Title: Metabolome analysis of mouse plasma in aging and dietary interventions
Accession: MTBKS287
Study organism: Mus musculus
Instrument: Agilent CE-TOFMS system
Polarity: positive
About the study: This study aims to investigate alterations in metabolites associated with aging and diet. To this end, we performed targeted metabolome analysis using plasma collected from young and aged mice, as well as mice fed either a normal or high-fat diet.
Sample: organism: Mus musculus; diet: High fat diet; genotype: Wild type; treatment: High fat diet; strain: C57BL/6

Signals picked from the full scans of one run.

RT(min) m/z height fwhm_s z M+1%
4.42 66.672 4.3e3 3 - -
4.42 87.080 2.7e3 5 - -
4.43 66.352 6.3e3 5 - -
4.44 162.991 3.8e3 37 - -
4.46 165.063 4.5e3 15 - -
4.46 64.017 4.0e3 23 - -
4.46 107.069 3.5e3 4 - -
4.46 68.072 3.0e3 9 - -
4.46 135.023 2.9e3 9 - -
4.48 66.211 9.5e3 6 - -
4.48 65.949 9.4e3 5 - -
4.48 66.390 6.0e3 11 - -
4.48 67.162 3.5e3 5 - -
4.48 83.150 2.8e3 12 - -
4.51 116.997 4.3e3 7 - -
4.52 151.095 3.6e3 7 - -
4.55 66.484 5.4e3 5 - -
4.55 66.832 3.6e3 5 - -
4.56 165.059 4.6e3 5 - -
4.57 66.757 4.0e3 8 - -
4.57 107.073 3.7e3 11 - -
4.57 151.089 3.7e3 7 - -
4.58 65.935 9.5e3 6 - -
4.58 93.050 3.8e3 13 - -
4.63 297.239 2.6e3 17 - -
4.64 97.212 2.6e3 4 - -
4.65 66.230 8.3e3 11 - -
4.66 66.728 4.0e3 5 - -
4.67 67.171 3.4e3 7 - -
4.69 66.667 4.0e3 4 - -
4.69 165.003 3.0e3 9 - -
4.71 64.019 3.1e3 6 - -
4.73 93.053 3.0e3 10 - -
4.73 297.245 2.6e3 22 - -
4.75 164.991 2.8e3 5 - -
4.78 151.089 4.2e3 10 - -
4.79 151.095 3.9e3 10 - -
4.79 67.266 2.8e3 4 - -
4.79 87.080 2.7e3 29 - -
4.81 107.069 4.2e3 25 - -
